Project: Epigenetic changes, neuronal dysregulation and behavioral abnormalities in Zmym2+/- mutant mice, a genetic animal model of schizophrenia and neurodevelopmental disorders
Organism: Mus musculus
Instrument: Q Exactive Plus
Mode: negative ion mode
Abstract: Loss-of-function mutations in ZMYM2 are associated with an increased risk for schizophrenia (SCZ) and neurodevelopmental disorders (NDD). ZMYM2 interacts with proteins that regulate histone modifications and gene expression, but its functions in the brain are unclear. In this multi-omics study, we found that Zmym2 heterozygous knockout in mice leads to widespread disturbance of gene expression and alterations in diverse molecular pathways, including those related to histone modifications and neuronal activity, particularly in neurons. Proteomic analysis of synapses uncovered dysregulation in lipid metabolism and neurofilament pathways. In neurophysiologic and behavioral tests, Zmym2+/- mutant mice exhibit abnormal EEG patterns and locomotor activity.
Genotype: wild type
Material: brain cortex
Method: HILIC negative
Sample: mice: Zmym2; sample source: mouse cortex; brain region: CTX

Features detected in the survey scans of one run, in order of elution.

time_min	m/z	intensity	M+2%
2.89	451.284	4.0e5	-
2.89	265.103	3.4e5	-
2.89	173.009	2.0e5	-
2.90	116.067	1.2e5	-
2.91	97.988	1.2e6	-
2.91	435.289	8.5e5	-
2.91	284.117	6.7e5	-
2.91	131.066	6.5e5	-
2.91	76.970	1.2e6	-
2.91	108.996	5.6e5	-
2.91	90.986	2.5e5	-
2.91	116.067	1.6e5	-
2.92	339.201	1.9e5	-
2.92	449.268	2.2e5	-
2.93	97.988	1.2e6	-
2.93	423.252	5.1e5	-
2.93	117.069	1.2e5	-
2.93	76.970	1.0e6	-
2.93	325.185	4.6e5	-
2.93	433.273	3.5e5	-
2.93	101.024	2.6e5	-
2.93	75.009	1.3e5	-
2.94	407.258	1.2e6	3
2.94	182.029	1.2e5	-
2.95	88.044	1.3e5	-
2.96	161.046	1.3e6	-
2.96	94.981	7.1e5	-
2.96	130.087	7.0e5	-
2.96	311.169	5.3e5	-
2.97	173.018	3.1e5	-
2.97	453.106	2.2e5	-
2.97	198.075	1.4e5	-
2.98	73.030	2.9e5	-
2.98	187.973	3.4e5	-
2.98	297.153	2.3e5	-
2.98	197.029	1.4e5	-
2.98	160.912	7.4e5	-
2.98	136.937	1.4e5	-
2.98	99.009	1.3e5	-
2.98	75.009	1.3e5	-
2.99	215.040	8.8e5	-
2.99	188.971	2.9e5	-
2.99	200.990	4.8e5	-
2.99	95.997	4.3e5	-
2.99	134.000	3.8e5	-
2.99	173.009	2.2e5	-
2.99	407.281	1.9e5	-
3.00	156.944	5.3e5	-
3.00	152.044	2.7e5	-
3.00	169.963	2.3e5	-
3.00	173.958	8.6e5	5
3.00	188.021	1.6e5	-
3.01	122.976	2.6e5	-
3.01	170.960	1.6e5	-
3.01	182.028	1.3e5	-
3.01	90.010	1.2e5	-
3.02	367.359	2.4e5	-
3.02	249.977	2.4e5	-
3.02	76.970	1.1e6	-
3.03	97.988	1.5e6	-
3.03	184.025	1.9e5	-
3.03	155.947	9.2e5	-
3.03	174.955	5.5e5	-
3.03	285.047	3.9e5	-
3.03	253.021	3.3e5	-
3.04	183.018	2.6e5	-
3.04	366.347	1.6e5	-
3.04	127.015	1.6e5	-
3.05	173.958	7.2e5	-
3.05	75.009	1.3e5	-
3.05	114.056	1.4e6	-
3.05	365.343	5.3e5	-
3.05	128.035	5.1e5	-
3.06	95.997	5.4e5	-
3.06	112.986	4.1e5	-
3.06	339.328	3.2e5	-
3.06	364.088	2.0e5	-
3.07	357.280	5.5e5	-
3.07	246.941	1.8e5	-
3.07	351.327	1.3e5	-
3.07	122.976	2.1e5	-
3.08	195.139	2.1e5	-
3.08	359.296	8.1e5	-
3.08	355.265	7.2e5	-
3.08	146.082	6.3e5	-
3.08	480.285	1.4e5	-
3.08	333.280	6.3e5	-
3.08	435.137	3.3e5	-
3.08	341.109	1.6e5	-
3.09	482.120	9.3e5	-
3.09	555.274	5.2e5	-
3.09	239.129	2.0e5	-
3.09	150.042	6.2e5	-
3.09	118.993	2.5e5	-
3.10	409.237	7.8e5	-
3.10	335.296	3.2e5	-
3.10	102.056	3.1e5	-
3.10	292.892	1.7e5	-
3.11	311.296	6.9e5	-
3.11	422.099	5.7e5	-
3.11	326.658	5.2e5	-
3.11	229.196	4.6e5	-
3.11	304.254	3.7e5	-
3.11	327.805	3.6e5	-
3.11	81.810	2.9e5	-
3.11	215.115	2.9e5	-
3.11	485.122	2.5e5	-
3.11	412.211	2.3e5	-
3.11	501.199	2.3e5	-
3.11	191.181	2.2e5	-
3.11	78.724	1.4e5	-
3.11	160.062	1.4e5	-
3.11	509.289	4.6e5	-
3.11	197.155	4.4e5	-
3.11	241.145	4.1e5	-
3.11	249.186	2.2e5	-
3.11	297.223	1.6e5	-
3.12	304.254	4.8e5	-
3.12	327.815	1.8e5	-
3.12	531.273	2.5e5	-
3.12	177.165	1.5e5	-
3.13	303.743	1.2e6	-
3.13	75.810	9.8e5	-
3.13	205.196	2.5e5	-
3.13	483.297	2.1e5	-
3.13	76.060	1.7e5	-
3.13	629.458	3.9e5	-
3.13	303.721	3.9e5	-
3.13	311.287	3.5e5	-
3.13	483.273	3.4e5	-
3.13	236.106	3.1e5	-
3.13	302.892	2.6e5	-
3.13	464.339	1.9e5	-
3.14	316.117	6.6e5	-
3.14	325.217	4.2e5	-
3.14	303.573	3.5e5	-
3.14	73.117	2.5e5	-
3.14	271.228	5.1e5	-
3.14	424.099	3.5e5	-
3.14	299.260	2.7e5	-
3.14	515.305	2.1e5	-
3.15	295.265	5.4e5	-
3.15	282.801	5.1e5	-
3.15	477.199	3.7e5	-
3.15	301.954	2.2e5	-
3.15	281.704	7.6e5	-
3.15	293.176	6.5e5	-
3.15	242.176	5.0e5	-
3.15	283.725	3.6e5	-
3.15	281.712	2.9e5	-
3.15	174.089	2.9e5	-
3.15	280.791	1.1e6	-
3.15	365.268	7.0e5	-
3.15	135.026	6.0e5	-
3.15	297.244	6.0e5	-
3.15	70.313	5.1e5	-
3.15	461.254	4.1e5	-
3.15	73.116	3.3e5	-
3.15	72.984	2.6e5	-
3.15	70.817	2.3e5	-
3.16	270.252	3.4e5	-
3.16	268.236	3.0e5	-
3.16	451.090	3.8e5	-
3.16	175.039	2.0e5	-
3.16	209.066	1.4e5	-
3.17	100.040	3.5e5	-
3.17	269.212	3.1e5	-
3.18	277.218	1.5e6	-
3.18	267.233	1.2e6	-
3.18	149.995	1.5e5	-
3.19	306.065	2.3e5	-
3.19	87.009	2.1e5	-
3.19	255.495	1.4e5	-
3.19	337.237	1.1e6	-
3.19	254.837	7.4e5	-
3.19	255.626	5.2e5	-
3.19	73.029	4.0e5	-
3.19	392.135	3.8e5	-
3.19	255.634	2.1e5	-
3.19	183.018	2.1e5	-
3.19	451.073	1.5e5	-
3.19	172.954	1.5e5	-
3.19	342.266	4.6e5	-
3.19	294.056	3.9e5	-
3.20	137.036	4.4e5	-
3.20	391.070	2.3e5	-
3.20	312.083	1.5e5	-
3.20	134.651	1.4e5	-
3.20	254.971	1.2e5	-
3.20	122.976	3.0e5	-
3.20	249.186	2.6e5	-
3.20	251.202	2.5e5	-
3.20	258.242	2.3e5	-
3.20	133.016	1.7e5	-
3.21	93.029	5.1e5	-
3.21	192.990	1.7e5	-
3.21	231.045	1.6e5	-
3.21	347.260	1.2e5	-
3.21	288.083	1.0e6	-
3.21	154.062	9.3e5	-
